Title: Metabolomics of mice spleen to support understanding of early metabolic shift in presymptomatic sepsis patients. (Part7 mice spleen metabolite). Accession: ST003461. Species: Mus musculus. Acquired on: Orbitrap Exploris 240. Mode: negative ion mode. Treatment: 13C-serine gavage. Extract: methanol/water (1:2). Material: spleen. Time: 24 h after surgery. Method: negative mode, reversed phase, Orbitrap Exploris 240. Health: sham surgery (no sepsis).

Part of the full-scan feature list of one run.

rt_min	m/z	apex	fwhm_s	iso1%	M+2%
5.51	297.995	1.2e5	3	-	-
5.51	475.983	8.5e4	3	-	-
5.51	310.020	8.1e4	3	-	-
5.51	463.983	6.9e4	5	-	-
5.52	444.168	5.5e5	3	-	-
5.52	445.175	5.2e5	3	-	-
5.52	459.210	4.5e5	3	-	-
5.52	125.036	3.2e5	4	-	-
5.52	640.253	3.1e5	3	31	-
5.52	490.174	3.0e5	3	21	-
5.52	308.023	2.2e5	4	-	-
5.52	242.080	1.9e5	3	-	-
5.52	455.214	1.7e5	5	-	-
5.52	162.982	1.7e5	9	-	-
5.52	129.019	1.7e5	3	-	-
5.52	638.363	1.5e5	3	61	-
5.52	503.101	1.3e5	3	-	-
5.52	461.220	1.1e5	3	-	-
5.52	154.089	9.0e4	3	-	-
5.52	300.066	8.9e4	5	-	-
5.52	360.178	8.9e4	5	-	-
5.52	443.161	8.7e4	3	-	-
5.52	199.007	8.0e4	9	-	-
5.52	110.976	7.5e4	8	-	-
5.52	394.162	6.8e4	3	-	-
5.52	401.925	6.8e4	3	-	-
5.53	365.948	5.0e5	4	-	-
5.53	357.052	4.9e5	3	15	17
5.53	536.085	4.4e5	3	31	-
5.53	367.945	3.2e5	3	12	17
5.53	329.057	2.3e5	3	-	-
5.53	267.079	2.2e5	4	-	-
5.53	572.062	2.2e5	3	-	-
5.53	486.938	1.4e5	3	-	-
5.53	341.008	1.3e5	3	-	-
5.53	288.156	1.2e5	4	-	-
5.53	405.073	1.0e5	4	-	-
5.53	331.115	9.7e4	4	-	-
5.53	331.053	9.3e4	3	-	-
5.53	151.051	9.1e4	4	-	-
5.53	574.060	8.8e4	3	-	-
5.53	171.116	8.3e4	3	-	-
5.53	388.173	7.9e4	3	-	-
5.53	403.922	7.1e4	3	-	-
5.53	342.167	6.4e4	5	-	-
5.53	203.087	6.1e4	7	-	-
5.54	399.083	1.7e5	4	-	-
5.54	384.010	1.1e5	3	-	-
5.54	373.981	6.2e4	3	-	-
5.55	436.118	4.7e5	2	42	-
5.55	482.124	2.6e5	2	-	-
5.55	332.183	1.6e5	3	-	-
5.55	495.050	1.5e5	2	-	-
5.55	316.152	1.3e5	3	-	-
5.55	472.289	1.2e5	2	-	-
5.55	459.073	9.2e4	3	-	-
5.55	401.216	9.2e4	3	-	-
5.55	723.309	7.4e4	3	-	-
5.56	624.153	5.4e5	3	-	-
5.56	371.266	5.1e5	3	-	-
5.56	89.024	3.5e5	22	-	-
5.56	375.225	3.3e5	3	-	-
5.56	318.167	3.2e5	2	-	-
5.56	213.124	2.9e5	23	12	-
5.56	329.220	2.8e5	3	-	-
5.56	274.141	2.4e5	3	-	-
5.56	301.152	1.6e5	5	-	-
5.56	157.931	1.5e5	3	-	-
5.56	229.937	1.5e5	4	-	-
5.56	294.030	1.2e5	3	-	-
5.56	143.952	1.1e5	3	-	-
5.56	846.497	8.6e4	3	-	-
5.56	345.178	8.1e4	3	-	-
5.56	180.034	6.7e4	7	-	-
5.56	253.968	6.6e4	3	-	-
5.56	187.109	6.5e4	6	-	-
5.57	419.047	5.3e5	3	-	-
5.57	147.045	4.8e5	3	-	-
5.57	302.172	4.5e5	3	-	-
5.57	384.078	4.1e5	3	20	-
5.57	289.944	3.3e5	4	-	-
5.57	232.931	2.9e5	3	-	-
5.57	418.039	2.5e5	3	-	-
5.57	188.941	2.4e5	3	-	-
5.57	497.064	2.3e5	3	-	-
5.57	810.339	2.3e5	3	47	-
5.57	583.118	2.2e5	3	-	-
5.57	661.135	2.0e5	3	-	-
5.57	426.072	1.8e5	3	-	-
5.57	332.146	1.8e5	3	-	-
5.57	291.941	1.8e5	4	-	-
5.57	421.044	1.7e5	3	-	-
5.57	587.006	1.5e5	3	-	-
5.57	318.010	1.4e5	3	-	-
5.57	304.134	1.3e5	3	-	-
5.57	381.155	1.3e5	3	-	-
5.57	185.947	1.2e5	3	-	-
5.57	315.167	1.1e5	4	-	-
5.57	399.114	1.1e5	3	-	-
5.57	175.942	9.8e4	3	-	-
5.57	427.079	9.7e4	3	-	-
5.57	371.194	9.4e4	3	-	-
5.57	575.006	8.3e4	3	-	-
5.57	191.020	8.1e4	3	-	-
5.57	472.077	7.9e4	3	-	-
5.57	205.035	7.3e4	3	-	-
5.57	377.989	6.9e4	5	-	-
5.57	312.951	6.9e4	5	-	-
5.59	676.188	5.0e5	3	-	-
5.59	244.130	4.7e5	3	11	-
5.59	501.080	4.2e5	3	46	-
5.59	361.105	3.7e5	3	-	-
5.59	265.004	3.4e5	5	-	-
5.59	796.264	2.6e5	3	-	-
5.59	388.199	2.5e5	3	22	-
5.59	467.933	2.5e5	5	37	-
5.59	359.194	2.0e5	3	-	-
5.59	371.241	1.6e5	3	-	-
5.59	388.040	1.3e5	2	-	-
5.59	395.170	1.0e5	3	-	-
5.59	245.097	1.0e5	20	-	-
5.59	420.036	9.0e4	3	-	-
5.59	308.007	7.6e4	3	-	-
5.59	411.165	7.0e4	3	-	-
5.59	374.049	6.4e4	3	-	-
5.60	553.293	3.1e5	3	78	-
5.60	302.136	2.9e5	3	-	-
5.60	542.061	2.0e5	3	32	-
5.60	471.294	1.7e5	3	-	-
5.60	584.121	1.6e5	3	44	54
5.60	347.037	1.5e5	3	-	-
5.60	337.008	1.4e5	3	-	-
5.60	496.055	1.4e5	4	-	-
5.60	455.932	1.1e5	5	-	-
5.60	355.000	9.9e4	3	-	-
5.60	315.100	8.8e4	3	-	-
5.60	254.976	8.6e4	4	-	-
5.60	322.980	7.2e4	5	-	-
5.61	382.006	4.7e5	3	-	-
5.61	544.293	4.7e5	3	27	-
5.61	534.297	2.7e5	3	-	-
5.61	322.154	2.2e5	3	-	-
5.61	371.977	1.9e5	3	40	53
5.61	384.002	1.9e5	3	-	-
5.61	298.966	1.4e5	4	-	-
5.61	349.173	8.7e4	3	-	-
5.61	600.373	7.8e4	3	-	-
5.61	143.935	7.5e4	7	-	-
5.61	415.232	7.3e4	3	-	-
5.61	390.039	6.6e4	4	-	-
5.61	173.926	6.0e4	17	-	-
5.62	135.902	5.0e5	5	-	-
5.62	375.977	1.5e5	3	-	-
5.62	123.902	7.7e4	5	-	-
5.62	375.065	7.0e4	3	-	-
5.63	346.047	5.3e5	3	13	-
5.63	336.018	3.7e5	3	-	-
5.63	346.209	2.9e5	3	-	-
5.63	126.881	2.1e5	5	-	-
5.63	125.873	1.9e5	4	-	-
5.63	316.151	1.7e5	4	14	-
5.63	215.869	1.7e5	4	-	-
5.63	137.899	1.7e5	5	-	-
5.63	170.871	1.7e5	5	-	-
5.63	155.874	1.5e5	16	-	-
5.63	465.121	1.5e5	3	-	-
5.63	291.021	1.5e5	3	-	-
5.63	227.894	1.4e5	5	-	-
5.63	300.204	1.4e5	5	-	-
5.63	301.050	1.2e5	3	-	-
5.63	127.870	1.2e5	4	-	-
5.63	217.866	1.2e5	4	-	-
5.63	172.868	1.2e5	14	-	-
5.63	157.872	1.1e5	5	-	-
5.63	443.214	1.0e5	3	-	-
5.63	639.177	9.0e4	3	-	-
5.63	780.921	8.2e4	3	109	-
5.63	300.042	7.4e4	3	-	-
5.63	185.845	7.1e4	4	-	-
5.63	134.988	6.9e4	5	-	-
5.63	269.112	6.1e4	3	-	-
5.64	332.183	2.6e5	3	14	-
5.64	325.990	2.2e5	3	-	-
5.64	520.300	1.6e5	3	-	-
5.64	766.349	1.5e5	3	35	-
5.64	338.015	1.4e5	4	-	-
5.64	327.986	1.2e5	3	-	-
5.64	402.149	1.1e5	3	-	-
5.64	324.134	6.3e4	3	-	-
5.65	381.162	2.9e5	3	-	-
5.65	318.167	2.1e5	3	-	-
5.65	288.157	2.0e5	4	11	-
5.65	274.141	1.8e5	3	-	-
5.65	314.136	8.2e4	3	-	-
5.65	349.868	6.9e4	16	-	-
5.65	691.333	6.7e4	3	-	-
5.65	274.859	6.3e4	13	-	-
5.65	364.173	6.1e4	3	-	-
5.66	424.058	2.0e5	3	-	-
5.66	414.029	1.3e5	3	-	-
5.66	827.537	8.6e4	3	-	-
5.66	405.008	7.8e4	4	-	-
5.66	245.114	7.1e4	3	-	-
5.66	281.091	6.0e4	3	-	-
5.67	344.183	5.3e5	3	15	-
5.67	317.126	5.0e5	3	14	-
5.67	609.337	4.1e5	3	27	-
5.67	393.128	2.4e5	3	-	-
5.67	396.127	2.2e5	3	-	-
5.67	302.172	1.4e5	3	-	-
5.67	389.183	1.3e5	3	-	-
5.67	379.175	1.1e5	3	-	-
5.67	379.060	1.0e5	3	-	-
5.67	507.119	8.0e4	3	-	-
5.67	457.192	8.0e4	4	-	-
5.67	292.131	7.3e4	3	-	-
5.68	220.129	3.7e5	3	-	-
5.68	488.158	3.6e5	3	-	-
5.68	524.135	3.2e5	3	-	-
5.68	399.225	3.2e5	3	-	-
5.68	272.162	2.5e5	3	16	-
5.68	317.045	2.4e5	3	-	-
5.68	399.272	2.1e5	3	-	-
5.68	380.230	1.5e5	3	21	-
5.68	307.016	1.5e5	3	-	-
5.68	285.107	1.3e5	3	-	-
5.68	459.210	1.2e5	3	-	-
5.68	342.992	1.1e5	3	-	-
5.68	218.117	1.1e5	3	-	-
5.68	243.116	1.0e5	3	-	-
5.68	490.289	8.8e4	3	-	-
5.68	271.039	8.7e4	3	-	-
5.68	344.988	7.6e4	2	-	-
5.68	415.220	7.5e4	3	-	-
5.68	495.247	6.8e4	3	-	-
5.68	312.042	6.4e4	2	-	-
5.68	376.156	6.3e4	5	-	-
5.70	306.008	4.6e5	3	-	-
5.70	341.984	2.1e5	4	-	-
5.70	303.120	1.7e5	3	-	-
5.70	436.134	1.5e5	3	-	-
5.70	329.183	1.4e5	3	-	-
5.70	343.981	1.4e5	3	-	-
5.70	590.285	1.3e5	3	-	-
5.70	308.005	1.3e5	4	-	-
5.70	319.045	1.2e5	3	-	-
5.70	360.177	1.1e5	3	-	-
5.70	322.141	9.7e4	3	-	-
5.70	290.115	6.5e4	3	-	-
5.71	349.152	1.9e5	3	-	-
5.72	183.848	9.9e4	10	-	-
5.72	256.955	8.2e4	15	-	-
5.72	187.861	7.8e4	11	-	-
5.73	225.897	4.8e5	7	-	-
5.73	215.868	1.9e5	6	-	-
5.73	125.873	1.8e5	5	-	-
5.73	137.899	1.6e5	5	-	-
5.73	430.181	1.5e5	3	20	-
5.73	127.870	1.2e5	6	-	-
5.73	346.162	1.1e5	3	-	-
5.73	211.918	1.0e5	7	-	-
5.73	320.023	9.4e4	3	-	-
5.73	330.052	8.9e4	3	-	-
5.73	138.907	8.0e4	14	-	-
5.73	608.269	7.7e4	3	-	-
5.73	219.845	7.3e4	7	-	-
5.73	503.198	7.2e4	3	-	-
5.73	345.128	6.6e4	3	-	-
5.73	248.887	6.3e4	7	-	-
5.73	346.056	6.2e4	3	-	-
5.74	358.123	4.3e5	3	13	-
5.74	344.183	3.8e5	3	-	-
5.74	389.053	3.5e5	3	13	-
5.74	338.184	3.5e5	3	15	-
5.74	379.024	2.5e5	3	-	-
5.74	452.176	2.3e5	3	-	-
5.74	207.931	1.9e5	16	-	-
5.74	374.160	1.8e5	3	-	-
5.74	227.894	1.7e5	6	-	-
5.74	896.998	1.4e5	3	129	-
5.74	368.995	1.3e5	3	-	-
5.74	354.144	1.3e5	3	-	-
5.74	344.055	1.3e5	3	-	-
5.74	432.160	1.1e5	3	-	-
5.74	401.179	9.8e4	3	-	-
5.74	370.992	9.6e4	3	-	-
5.74	381.021	6.9e4	3	-	-
5.74	131.035	6.3e4	3	-	-
5.74	312.118	6.0e4	3	-	-
5.75	135.902	4.9e5	6	-	-
5.75	904.516	4.6e5	3	113	-
5.75	221.947	3.2e5	15	-	-
5.75	336.859	2.3e5	15	11	-
5.75	239.903	1.7e5	9	-	-
5.75	229.874	1.5e5	6	-	-
5.75	128.878	1.3e5	14	-	-
5.75	371.266	9.3e4	3	-	-
5.75	483.221	9.1e4	3	-	-
5.75	307.856	8.8e4	14	-	-
5.75	197.902	7.7e4	7	-	-
5.75	182.897	6.6e4	14	-	-
5.75	92.920	6.1e4	11	-	-
5.76	580.285	5.4e5	3	28	10
5.76	136.910	2.5e5	15	-	-
5.76	387.102	2.3e5	3	19	-
5.76	180.900	2.1e5	15	-	-
5.76	487.119	1.8e5	3	-	-
5.76	424.058	1.6e5	3	-	-
5.76	217.866	1.3e5	6	-	-
5.76	326.830	8.6e4	7	-	-
5.76	436.121	7.1e4	3	-	-
5.76	314.172	6.9e4	4	-	-
5.76	258.916	6.8e4	9	-	-
5.76	192.993	6.6e4	14	-	-
5.76	409.102	6.6e4	3	-	-
5.76	361.117	6.5e4	3	-	-
5.77	357.214	2.4e5	3	-	-
5.77	373.123	2.2e5	3	-	-
5.77	227.104	1.5e5	5	-	-
5.77	393.128	1.3e5	3	-	-
5.77	309.109	1.2e5	3	-	-
5.77	414.029	1.1e5	5	-	-
5.77	369.031	1.0e5	3	-	-
5.77	377.044	9.5e4	5	-	-
5.77	302.172	8.8e4	3	-	-
5.77	349.026	7.9e4	2	-	-
5.77	358.047	7.6e4	3	-	-
5.77	359.055	6.8e4	3	-	-
5.77	391.112	6.1e4	6	-	-
5.78	358.198	5.3e5	3	16	-
5.78	290.115	2.9e5	3	18	-
5.78	372.139	2.1e5	3	-	-
5.78	410.205	1.7e5	3	-	-
5.78	393.039	1.5e5	3	-	-
5.78	371.194	7.5e4	4	-	-
5.78	308.988	7.1e4	3	-	-
5.79	507.131	4.4e5	3	33	-
5.79	543.108	3.5e5	3	-	-
5.79	286.177	3.5e5	6	-	-
5.79	583.150	2.5e5	3	-	-
5.79	403.068	2.3e5	3	-	-
5.79	350.172	2.1e5	3	-	-
5.79	88.040	2.1e5	3	-	-
5.79	271.015	1.9e5	3	-	-
5.79	306.992	1.8e5	4	-	-
5.79	308.000	1.3e5	3	-	-
5.79	358.071	1.1e5	3	-	-
5.79	564.255	9.3e4	3	-	-
5.79	343.976	8.8e4	3	-	-
5.79	288.156	8.1e4	3	-	-
5.79	281.099	8.1e4	3	-	-
5.79	522.294	8.0e4	3	-	-
5.79	254.080	8.0e4	3	-	-
5.79	384.019	7.6e4	3	-	-
5.79	345.973	6.6e4	3	-	-
5.79	421.209	6.5e4	3	-	-
5.79	318.029	6.3e4	3	-	-
5.79	383.011	6.2e4	3	-	-
5.81	471.225	4.8e5	3	-	-
5.81	359.974	4.2e5	4	-	-
5.81	560.114	4.2e5	3	35	38
5.81	570.142	3.3e5	3	28	-
5.81	361.971	2.7e5	3	35	14
5.81	335.034	2.5e5	3	-	-
5.81	331.141	2.3e5	3	22	-
5.81	325.005	2.0e5	3	-	-
5.81	334.026	1.8e5	3	-	-
5.81	360.981	1.8e5	3	-	-
5.81	303.096	1.1e5	3	-	-
5.81	351.078	9.9e4	3	-	-
5.81	376.037	9.5e4	3	-	-
5.81	378.036	9.4e4	3	-	-
5.81	480.964	9.0e4	3	-	-
5.81	349.101	8.9e4	3	-	-
5.81	548.159	7.8e4	5	-	-
5.81	337.034	7.0e4	3	-	-
5.81	327.002	6.1e4	3	-	-
5.81	403.021	6.1e4	3	-	-
5.82	925.030	3.1e5	3	100	-
5.82	377.183	2.4e5	3	19	-
5.82	386.205	2.2e5	3	18	-
5.82	392.035	2.1e5	3	-	-
5.82	374.982	1.8e5	3	-	-
5.82	948.534	1.4e5	3	-	-
5.82	382.006	1.1e5	3	-	-
5.82	323.998	1.0e5	3	-	-
5.82	361.105	9.6e4	3	-	-
5.82	591.316	7.4e4	6	-	-
5.82	918.480	6.3e4	3	-	-
5.83	332.031	4.2e5	2	-	-
5.83	398.183	3.2e5	4	23	-
5.83	402.178	1.7e5	3	-	-
5.83	226.120	1.5e5	3	-	-
5.83	400.170	9.5e4	5	-	-
5.83	348.160	8.6e4	3	-	-
5.83	274.141	7.6e4	3	-	-
5.84	366.015	4.4e5	2	-	-
5.84	355.987	2.5e5	2	-	-
5.84	322.002	2.4e5	3	-	-
5.84	287.034	1.4e5	3	-	-
